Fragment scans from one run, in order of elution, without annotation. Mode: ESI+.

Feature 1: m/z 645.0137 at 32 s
above 15% of base peak: 180.9746, 353.2967, 462.9565, 500.8928, 529.9327, 543.9745, 567.3181, 595.3445, 597.2849, 645.0198

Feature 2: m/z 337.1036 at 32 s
below 15%: 97.0313, 101.9527, 127.0335, 140.0696, 216.1092, 279.8656, 316.9814, 322.0782 | above 15% of base peak: 331.1942, 337.1062

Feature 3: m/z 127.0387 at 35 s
below 15%: 84.0448, 85.9649, 86.9624, 102.9706, 109.0355, 110.0602, 116.9715, 120.9800 | above 15% of base peak: 84.9605, 127.0401

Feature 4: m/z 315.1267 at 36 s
below 15%: 105.0307, 110.0694, 150.0643, 193.0930, 194.0825, 237.1226, 242.0393, 277.9417, 284.0695 | above 15% of base peak: 149.0579

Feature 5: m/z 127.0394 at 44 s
below 15%: 80.0475, 86.9592, 92.0126, 102.9749, 108.0482, 108.9656 | above 15% of base peak: 84.9595, 127.0398

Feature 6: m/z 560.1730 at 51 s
below 15%: 83.0854, 199.0942, 203.0525, 382.1142, 387.1037, 433.0966 | above 15% of base peak: 122.0937, 202.0506, 220.0601, 381.1114

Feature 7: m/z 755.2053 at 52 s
below 15%: 170.9708, 218.0253, 250.9283, 432.1121 | above 15% of base peak: 100.1130, 268.9391, 351.0076, 433.1047, 594.1486, 595.1525

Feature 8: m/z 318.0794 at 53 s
below 15%: 83.0854, 150.0638, 314.0733 | above 15% of base peak: 170.0274, 172.0381, 272.0485, 290.0574, 295.0625, 311.0353, 313.0745

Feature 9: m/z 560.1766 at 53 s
below 15%: 83.0848, 200.2070, 203.0125, 313.9748, 382.1161 | above 15% of base peak: 122.0934, 202.0511, 220.0583, 221.0663, 381.1089

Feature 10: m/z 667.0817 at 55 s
below 15%: 218.8131, 270.2404, 393.9564, 395.9716, 415.9646, 463.1076, 528.4543 | above 15% of base peak: 229.9279, 622.0314, 623.0364

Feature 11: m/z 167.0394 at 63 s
below 15%: 120.0825, 144.9984, 145.0168, 151.0036, 163.0293 | above 15% of base peak: 84.9604, 125.9873, 143.9948, 162.0068, 167.0357

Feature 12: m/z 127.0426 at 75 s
below 15%: 81.0483, 82.0660, 85.9623, 102.9474, 102.9750, 108.0211, 109.0262 | above 15% of base peak: 84.9583, 127.0397

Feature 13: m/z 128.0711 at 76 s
above 15% of base peak: 82.0632, 87.0496, 109.0261, 124.9713, 128.0690

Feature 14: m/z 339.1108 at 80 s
below 15%: 83.0892, 168.9507, 231.9935, 244.9547, 258.9678, 270.8591, 298.1592, 337.1901, 339.1102 | above 15% of base peak: 337.1056

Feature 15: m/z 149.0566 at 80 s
below 15%: 84.9553, 91.0284, 105.0358, 122.0157, 126.0135, 126.9724, 131.0464, 147.0412 | above 15% of base peak: 132.0013, 149.0600

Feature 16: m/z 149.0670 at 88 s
above 15% of base peak: 105.0352, 108.9863, 127.0357, 128.0173, 130.0864, 130.9586, 132.0405, 146.0205

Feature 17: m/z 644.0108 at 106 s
below 15%: 136.9857, 196.9931, 310.1220, 512.8682, 521.9149, 554.8969, 598.1595, 640.9998, 641.4938 | above 15% of base peak: 644.0068

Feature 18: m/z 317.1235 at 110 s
below 15%: 86.0979, 155.0659, 182.8993, 182.9983, 205.0166, 239.0955, 277.0136, 302.1155 | above 15% of base peak: 149.0604, 150.0626

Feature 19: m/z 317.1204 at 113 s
below 15%: 155.0648, 192.0504, 204.9199, 209.0247, 272.8167, 281.9645 | above 15% of base peak: 105.0328, 149.0609, 150.0626, 317.1237

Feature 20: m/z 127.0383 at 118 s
below 15%: 84.0453, 84.9612, 102.9733, 108.0441, 109.0955 | above 15% of base peak: 127.0396

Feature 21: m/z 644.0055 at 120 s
below 15%: 188.9719, 215.0320, 239.0192, 343.2191, 365.9207, 429.3776, 570.1736, 607.9128, 622.0356 | above 15% of base peak: 644.0145

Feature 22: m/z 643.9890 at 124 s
above 15% of base peak: 171.0524, 373.4608, 451.9817, 497.7956, 512.0925, 572.0065, 578.0197, 602.0203, 603.0427, 622.1119

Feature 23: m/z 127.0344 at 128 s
below 15%: 82.0690, 84.0464, 99.0790, 100.0748, 102.9633, 109.0554, 117.9579, 120.9827 | above 15% of base peak: 84.9601

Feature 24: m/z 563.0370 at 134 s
below 15%: 140.9494, 155.8827, 271.0329, 284.0098, 295.0204, 311.0235, 384.8981, 544.4801 | above 15% of base peak: 293.0143, 294.0138

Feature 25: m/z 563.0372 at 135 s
below 15%: 245.9535, 271.0289, 294.0163, 295.0111, 311.0217, 363.0096, 386.0287, 482.0426, 508.4694 | above 15% of base peak: 293.0137

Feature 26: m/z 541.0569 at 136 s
below 15%: 172.0241, 279.9991, 424.4759, 429.0180, 437.3332 | above 15% of base peak: 108.0446, 156.0128, 271.0269, 272.0341, 293.0127

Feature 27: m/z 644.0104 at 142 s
below 15%: 417.9250, 427.0468, 431.3083, 493.5542, 554.0989, 554.1878, 557.1127, 569.7245, 571.0733 | above 15% of base peak: 644.0124

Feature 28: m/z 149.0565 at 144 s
below 15%: 84.9610, 105.0348, 120.9776, 122.0217, 122.0668, 125.9971, 130.0892, 131.9330, 135.0667 | above 15% of base peak: 149.0599

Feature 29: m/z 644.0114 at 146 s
below 15%: 246.8948, 329.9666, 411.0404, 428.1669, 466.9669, 477.5206, 529.1500, 552.2232, 552.9086 | above 15% of base peak: 644.0074

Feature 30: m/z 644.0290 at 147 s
above 15% of base peak: 101.0265, 220.9228, 355.2145, 370.9733, 379.1043, 415.1221, 444.9611, 471.9017, 569.5313, 641.4771

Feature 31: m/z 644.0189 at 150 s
below 15%: 154.0833, 288.9504, 316.9266, 362.1374, 398.0466, 465.9765, 568.0956, 572.8004, 626.2478 | above 15% of base peak: 644.0154

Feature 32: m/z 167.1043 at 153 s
below 15%: 85.9634, 113.0182, 124.0855, 149.0125, 164.9962 | above 15% of base peak: 84.9599, 102.9724, 125.9898, 143.9970, 162.0072

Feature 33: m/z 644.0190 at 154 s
above 15% of base peak: 358.9787, 419.2908, 448.0908, 477.8149, 484.2552, 498.3818, 522.4600, 553.5702, 556.4893, 641.5096

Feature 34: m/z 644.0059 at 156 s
above 15% of base peak: 162.9821, 175.0492, 356.3869, 380.9803, 438.8688, 497.1319, 546.4385, 602.0385, 605.0459, 622.0311

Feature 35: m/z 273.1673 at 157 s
below 15%: 117.0605, 155.9288, 203.0235, 205.0920, 231.0154, 237.0789, 249.9314, 265.1364, 270.9174 | above 15% of base peak: 273.1664

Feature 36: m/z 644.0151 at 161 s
below 15%: 275.0032, 359.9865, 365.0785, 438.0785, 447.0741, 483.0468, 534.0234, 558.3582, 630.2761 | above 15% of base peak: 644.0091

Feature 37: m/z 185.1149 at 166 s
below 15%: 89.9420, 119.9534, 133.8306, 143.0408, 144.0647, 154.9443, 163.1187, 167.0942, 179.0217 | above 15% of base peak: 185.1143

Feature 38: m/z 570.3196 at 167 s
above 15% of base peak: 320.1396, 324.1170, 326.0844, 345.0564, 353.3755, 399.1135, 466.8710, 481.9570, 499.8832, 570.3151

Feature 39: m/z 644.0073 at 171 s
below 15%: 256.8881, 325.8415, 328.3713, 378.4222, 405.8496, 484.0327, 484.9862, 622.0231 | above 15% of base peak: 365.7222, 644.0112

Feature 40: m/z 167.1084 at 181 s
below 15%: 104.9746, 105.0329, 124.9773, 125.0938, 126.0873, 155.0177, 162.0114 | above 15% of base peak: 84.9617, 125.9865, 143.9995

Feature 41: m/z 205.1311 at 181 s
below 15%: 105.0363, 128.9920, 135.0056, 150.0780, 160.1092, 181.0151, 187.0987, 191.0055, 192.0785 | above 15% of base peak: 205.1277

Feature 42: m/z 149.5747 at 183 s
above 15% of base peak: 107.0245, 131.0909, 131.9371, 132.0026

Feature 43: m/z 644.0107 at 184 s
below 15%: 80.9474, 181.0678, 259.9475, 384.3789, 451.5275, 472.8765, 528.5881, 539.0952, 641.0074 | above 15% of base peak: 644.0154

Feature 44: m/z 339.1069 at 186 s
below 15%: 136.0819, 164.0698, 254.0591, 256.9944, 268.9056, 273.0992, 327.1096, 332.1603, 337.1470 | above 15% of base peak: 337.1025

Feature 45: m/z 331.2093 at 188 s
below 15%: 76.9297, 205.1123, 225.0915, 253.0710, 254.8863, 255.1273, 286.9349, 329.1870 | above 15% of base peak: 149.0589, 331.2108

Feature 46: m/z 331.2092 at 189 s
below 15%: 105.0365, 131.0052, 261.0045, 261.1134, 265.0717, 284.0238, 295.0964 | above 15% of base peak: 149.0587, 329.1913, 331.2104

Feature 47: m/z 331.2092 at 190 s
below 15%: 105.0442, 165.1444, 255.0725, 262.8427, 264.0493, 269.0904, 309.1613, 329.1922 | above 15% of base peak: 149.0576, 331.2076

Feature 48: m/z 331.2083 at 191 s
below 15%: 90.0581, 165.0448, 225.9875, 248.9635, 249.0614, 260.0493, 329.1590, 329.1941 | above 15% of base peak: 149.0600, 331.2089

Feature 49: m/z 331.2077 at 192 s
below 15%: 140.0709, 149.0635, 275.9953, 280.9721, 282.0946, 287.0524, 287.0850, 329.0861, 329.1943 | above 15% of base peak: 331.2081

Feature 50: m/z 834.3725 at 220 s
below 15%: 138.0957, 181.1062, 302.2197, 354.9394, 459.0651, 531.1995, 768.8127 | above 15% of base peak: 180.1026, 305.1910, 530.1922

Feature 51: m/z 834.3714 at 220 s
below 15%: 126.0926, 306.1888, 531.1970, 622.0408, 808.2823 | above 15% of base peak: 180.1025, 181.1053, 305.1838, 530.1952, 834.3743

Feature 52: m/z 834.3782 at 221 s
below 15%: 181.1063, 300.0157, 306.1829, 531.1921, 547.0796, 814.3167 | above 15% of base peak: 180.1016, 305.1878, 530.1919, 834.3747

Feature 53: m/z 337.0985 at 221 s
below 15%: 126.0904, 141.0509, 255.1769, 264.9782, 274.1107, 323.1030 | above 15% of base peak: 83.0858, 255.0073, 326.1571, 326.6612

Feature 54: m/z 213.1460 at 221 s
below 15%: 84.9622, 127.0580, 141.0676, 144.9734, 162.0113, 193.9318, 194.9433, 195.0643 | above 15% of base peak: 143.9986, 213.1479

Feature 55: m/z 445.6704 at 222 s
below 15%: 142.0068, 207.0256, 298.9881, 346.1335, 371.0108, 416.9854, 426.4560, 431.3408, 434.2195 | above 15% of base peak: 430.3308

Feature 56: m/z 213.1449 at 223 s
below 15%: 84.9613, 132.8966, 132.9260, 140.1087, 161.0903, 161.9959, 165.0211, 185.0435, 195.1224 | above 15% of base peak: 213.1454

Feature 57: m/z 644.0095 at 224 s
below 15%: 180.9301, 293.1968, 324.0861, 398.1604, 426.8996, 484.2371, 496.9056, 536.5155, 567.0963 | above 15% of base peak: 644.0129

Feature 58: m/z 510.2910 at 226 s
below 15%: 147.0447, 349.0261, 349.1684, 394.3131, 396.3247, 494.2927, 507.3154 | above 15% of base peak: 251.1806, 412.3285, 510.2942

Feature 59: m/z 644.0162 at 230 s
below 15%: 161.0613, 244.9748, 282.9254, 301.1544, 347.1122, 354.9579, 425.0618, 445.9978, 506.7379 | above 15% of base peak: 644.0125

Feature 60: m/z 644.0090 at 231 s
below 15%: 204.8893, 377.1271, 400.2681, 430.0671, 492.7383, 552.0677, 565.9524, 568.5026, 584.1241 | above 15% of base peak: 644.0048

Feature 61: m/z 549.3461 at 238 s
below 15%: 188.9747, 352.1859, 461.2750 | above 15% of base peak: 191.1019, 299.1784, 300.1802, 301.1863, 424.2582, 426.2747, 547.3480

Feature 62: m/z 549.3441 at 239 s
below 15%: 227.1583, 302.2023, 339.1996, 424.2551, 547.3336 | above 15% of base peak: 299.1757, 300.1833, 301.1898, 426.2723, 549.3412

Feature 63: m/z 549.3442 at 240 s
below 15%: 301.1562, 337.1049, 424.2647, 425.2606, 547.3122 | above 15% of base peak: 299.1747, 300.1816, 301.1889, 426.2759, 549.3441

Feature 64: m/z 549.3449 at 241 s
below 15%: 198.1180, 299.1721, 300.1915, 424.2604, 425.2724, 426.2802, 509.1945, 547.3442 | above 15% of base peak: 301.1886, 549.3446

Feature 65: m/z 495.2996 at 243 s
above 15% of base peak: 97.0695, 211.1484, 253.1963, 290.0323, 309.9882, 396.3241, 397.3326, 414.3423, 429.2310, 447.2140

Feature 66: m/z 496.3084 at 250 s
below 15%: 137.1359, 292.7801, 347.1546, 398.3421, 416.3577, 428.3066, 428.8833, 480.2587 | above 15% of base peak: 255.2099, 496.3057

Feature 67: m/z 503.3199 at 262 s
below 15%: 281.1990, 303.9220, 425.2109, 446.1643, 466.2604, 490.9772 | above 15% of base peak: 353.1317, 448.1658, 462.4554, 503.3235

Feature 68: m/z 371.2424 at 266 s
below 15%: 110.0741, 165.9435, 188.9586, 220.1247, 303.9925, 339.0099, 345.2098, 369.2048 | above 15% of base peak: 329.1932, 371.2401

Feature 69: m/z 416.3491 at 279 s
above 15% of base peak: 122.0271, 127.1084, 192.1853, 273.2203, 293.1723, 335.0929, 348.0384, 398.2877, 398.3494, 414.2502

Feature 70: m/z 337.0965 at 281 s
above 15% of base peak: 180.0983, 183.0997, 256.9673, 267.3075, 268.1184, 282.9049, 285.1358, 286.9137, 289.0279, 317.1530

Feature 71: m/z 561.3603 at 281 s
below 15%: 119.9985, 139.1101, 180.0977, 198.8922, 303.0193, 379.2386, 503.0363, 528.1803 | above 15% of base peak: 559.2954, 561.3624

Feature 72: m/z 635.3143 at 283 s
below 15%: 180.1033, 206.0361, 323.1255, 511.2377 | above 15% of base peak: 224.0603, 345.1408, 349.1446, 367.1540, 510.2307, 635.3073

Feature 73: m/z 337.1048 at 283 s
below 15%: 181.1042, 222.0410, 305.1807, 318.6680, 319.1762 | above 15% of base peak: 180.1020, 224.0611, 242.0726, 318.1594, 337.1041

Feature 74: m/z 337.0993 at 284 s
below 15%: 206.0488, 223.0585, 224.0579, 242.0714, 288.9158, 305.1865, 318.1577, 318.6585 | above 15% of base peak: 180.1023, 337.1034

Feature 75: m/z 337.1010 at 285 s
below 15%: 169.1634, 180.1049, 184.9826, 206.0509, 224.0547, 242.0700, 318.1555, 325.0859, 326.1594 | above 15% of base peak: 337.1029

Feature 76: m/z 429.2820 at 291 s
below 15%: 126.0529, 193.1157, 226.9356, 237.1033, 342.8967, 361.1521, 388.8542, 395.2946, 423.8281 | above 15% of base peak: 429.2822

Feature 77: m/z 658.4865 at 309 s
below 15%: 118.0962, 175.1326, 231.1619, 418.3471, 627.3182, 658.4907 | above 15% of base peak: 117.0913, 176.1398, 233.1730, 291.2102

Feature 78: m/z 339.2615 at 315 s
below 15%: 119.0829, 159.1183, 161.0860, 224.1462, 286.2108, 290.2672, 336.1201 | above 15% of base peak: 321.2543, 337.1060, 339.2661

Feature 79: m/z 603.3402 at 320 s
above 15% of base peak: 170.0793, 188.0913, 220.0354, 299.2576, 341.2997, 518.2824, 566.2912, 584.3143, 585.3204, 603.3326

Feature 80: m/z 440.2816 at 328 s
below 15%: 255.0712, 300.2652, 317.0999, 382.2350, 405.9894, 423.3140, 425.3691, 434.2253 | above 15% of base peak: 299.2593, 440.2803

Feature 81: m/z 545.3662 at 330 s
below 15%: 288.0410, 329.8539, 333.2218, 358.1875, 359.2881, 411.2276, 422.2602, 455.2176, 459.2169 | above 15% of base peak: 545.3712

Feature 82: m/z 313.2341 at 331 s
below 15%: 109.0972, 143.1102, 149.0621, 222.9043, 235.1279, 235.1843, 246.0818, 286.1250, 303.1710 | above 15% of base peak: 313.2346

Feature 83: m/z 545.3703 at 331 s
below 15%: 164.0939, 184.0084, 266.1858, 279.1269, 308.9243, 319.0057, 400.0163, 494.9796, 513.5406 | above 15% of base peak: 545.3660

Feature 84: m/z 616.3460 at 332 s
above 15% of base peak: 246.9227, 250.9084, 287.9496, 313.2718, 391.9709, 393.9713, 477.9874, 540.0016, 598.3468, 616.3521

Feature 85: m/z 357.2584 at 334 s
below 15%: 95.0210, 99.0605, 153.1289, 170.1606, 172.1113, 177.1021, 297.9522, 305.1875, 339.2324 | above 15% of base peak: 357.2627

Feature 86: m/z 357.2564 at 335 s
below 15%: 137.0602, 198.0943, 209.1963, 240.0153, 321.1332, 330.1346, 335.1887, 348.1934, 355.2772 | above 15% of base peak: 357.2599

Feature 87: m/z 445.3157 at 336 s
below 15%: 142.9648, 243.0063, 277.2083, 352.9995, 412.3572, 416.0083, 419.1851, 421.0750, 435.2743 | above 15% of base peak: 445.3152

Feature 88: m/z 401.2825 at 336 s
below 15%: 134.9733, 184.0697, 186.0460, 203.1848, 211.1287, 275.1248, 339.2339, 357.2189, 399.3115 | above 15% of base peak: 401.2879

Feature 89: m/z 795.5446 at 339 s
below 15%: 192.0025, 226.0196, 229.9951, 259.2460, 293.2156, 423.7382, 545.6075, 775.5779, 792.6285 | above 15% of base peak: 795.5448

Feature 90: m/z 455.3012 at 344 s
below 15%: 171.1250, 239.2355, 243.2113, 285.2238, 313.2342, 363.1078, 394.2444 | above 15% of base peak: 313.2718, 314.2753, 455.2971

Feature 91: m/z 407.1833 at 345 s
below 15%: 84.0810, 133.0875, 223.0894, 227.9979, 256.9660, 283.8487, 327.6560, 360.9269, 405.2748 | above 15% of base peak: 407.1791

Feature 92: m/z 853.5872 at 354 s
below 15%: 402.2755, 506.3656, 507.0771, 568.3273, 724.7070, 735.0215, 773.2661, 810.8010, 828.3655 | above 15% of base peak: 853.5870

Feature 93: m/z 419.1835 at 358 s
below 15%: 95.0858, 117.0930, 144.0800, 146.9822, 184.0653, 285.1093, 312.3265, 349.0518, 388.4729 | above 15% of base peak: 419.1847

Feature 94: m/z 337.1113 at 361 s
above 15% of base peak: 112.0761, 197.0841, 201.1000, 214.8901, 233.9039, 246.2751, 335.0408, 335.1566, 335.1856, 335.2113

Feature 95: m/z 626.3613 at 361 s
below 15%: 182.9698, 185.9502, 188.0924, 243.9446, 245.9357, 394.9696, 541.0234, 622.0393 | above 15% of base peak: 623.0307, 624.0339

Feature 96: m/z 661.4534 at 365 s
below 15%: 210.1096, 213.1405, 295.2892, 383.2430, 415.2357, 440.2766, 467.0150, 476.2731, 639.0235 | above 15% of base peak: 661.4489

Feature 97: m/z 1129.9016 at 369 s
below 15%: 177.1642, 195.1388, 249.1847, 263.2018, 341.2827, 735.5933, 754.6091 | above 15% of base peak: 359.2953, 360.2988, 753.6034

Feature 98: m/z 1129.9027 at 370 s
below 15%: 163.1486, 195.1396, 209.1532, 249.1862, 341.2867, 735.5978, 754.6063 | above 15% of base peak: 359.2937, 360.2978, 753.6042

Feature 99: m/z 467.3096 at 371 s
below 15%: 155.0125, 184.0700, 203.0526, 327.3000, 421.2756, 431.9305, 450.3268, 459.9451 | above 15% of base peak: 117.0928, 467.3137

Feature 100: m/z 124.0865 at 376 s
below 15%: 99.0178 | above 15% of base peak: 124.0866

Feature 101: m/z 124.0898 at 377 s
below 15%: 84.9613, 85.0435 | above 15% of base peak: 124.0866

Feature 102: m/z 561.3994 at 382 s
below 15%: 130.0847, 225.0977, 355.2007, 440.2340, 451.9904, 453.2186, 494.1753, 536.3463, 559.3977 | above 15% of base peak: 561.3972

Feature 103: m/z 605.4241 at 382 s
below 15%: 156.0533, 182.0606, 317.2430, 396.8466, 437.1781, 449.7914, 490.9700, 535.4935, 603.3860 | above 15% of base peak: 605.4244

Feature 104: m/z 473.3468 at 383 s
below 15%: 85.1058, 120.9662, 156.1046, 212.1150, 221.1134, 234.1742, 239.2333, 355.2865, 372.0454 | above 15% of base peak: 473.3473

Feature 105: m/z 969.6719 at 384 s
below 15%: 196.1416, 278.8013, 297.0090, 351.2184, 460.2629, 554.1756, 923.0849, 926.5679, 966.1918 | above 15% of base peak: 969.6792

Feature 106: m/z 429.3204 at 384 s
below 15%: 85.0286, 95.0864, 176.0641, 183.0809, 349.9122, 386.0931, 401.2560, 409.1937, 420.0113 | above 15% of base peak: 429.3205

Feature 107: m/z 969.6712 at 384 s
below 15%: 179.0139, 341.3071, 391.1179, 454.6678, 621.2383, 695.9515, 709.7918, 828.9654, 965.7009 | above 15% of base peak: 969.6804

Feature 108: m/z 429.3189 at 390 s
below 15%: 101.0682, 145.0196, 165.0880, 166.0866, 242.0064, 359.1439, 362.9286, 376.0886, 385.0077 | above 15% of base peak: 429.3196

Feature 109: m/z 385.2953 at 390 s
below 15%: 74.9306, 83.0525, 160.0641, 163.1485, 239.2314, 250.0141, 267.1185, 295.2913, 383.3157 | above 15% of base peak: 385.2946

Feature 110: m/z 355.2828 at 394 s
below 15%: 99.9909, 177.0893, 179.9694, 195.1449, 230.1405, 265.2574, 295.2728, 301.1554, 331.3059 | above 15% of base peak: 355.2804

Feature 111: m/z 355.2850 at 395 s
below 15%: 107.0923, 133.1030, 186.0148, 271.2900, 286.1814, 313.2950, 331.2037, 331.2993, 353.2560 | above 15% of base peak: 355.2807

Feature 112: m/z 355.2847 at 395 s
above 15% of base peak: 81.0713, 95.0164, 133.1057, 279.1779, 311.2057, 313.2876, 327.0149, 328.1681, 353.2229, 353.2863

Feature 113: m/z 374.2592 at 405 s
above 15% of base peak: 89.0619, 155.1426, 195.1226, 246.2299, 263.2384, 264.2403, 292.9908, 329.1325, 331.1495, 337.2688

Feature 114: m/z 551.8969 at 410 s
above 15% of base peak: 117.0899, 186.1314, 189.0818, 233.1729, 235.1338, 244.1649, 255.0462, 416.6535, 453.1837, 510.2781

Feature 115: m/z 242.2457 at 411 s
above 15% of base peak: 100.9188, 107.0885, 109.1042, 166.0825, 191.9756, 205.1931

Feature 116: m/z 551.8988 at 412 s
above 15% of base peak: 117.0902, 157.1231, 216.1497, 233.1790, 298.3527, 303.2146, 414.8331, 434.3234, 508.3219, 539.1163

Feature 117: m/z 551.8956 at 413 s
above 15% of base peak: 117.0890, 176.9238, 197.1174, 215.1418, 234.1543, 244.1544, 261.1322, 287.0820, 365.1532, 549.2918

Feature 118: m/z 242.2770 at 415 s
above 15% of base peak: 85.1021, 97.0663, 195.0271, 226.1989

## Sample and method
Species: Homo sapiens
Mass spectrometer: impact
Extract: ethanol-water (9:1)
Clinical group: healthy
Time: day 12
Material: feces
Method: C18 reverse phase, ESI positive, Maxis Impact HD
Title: Malawi Legume Study
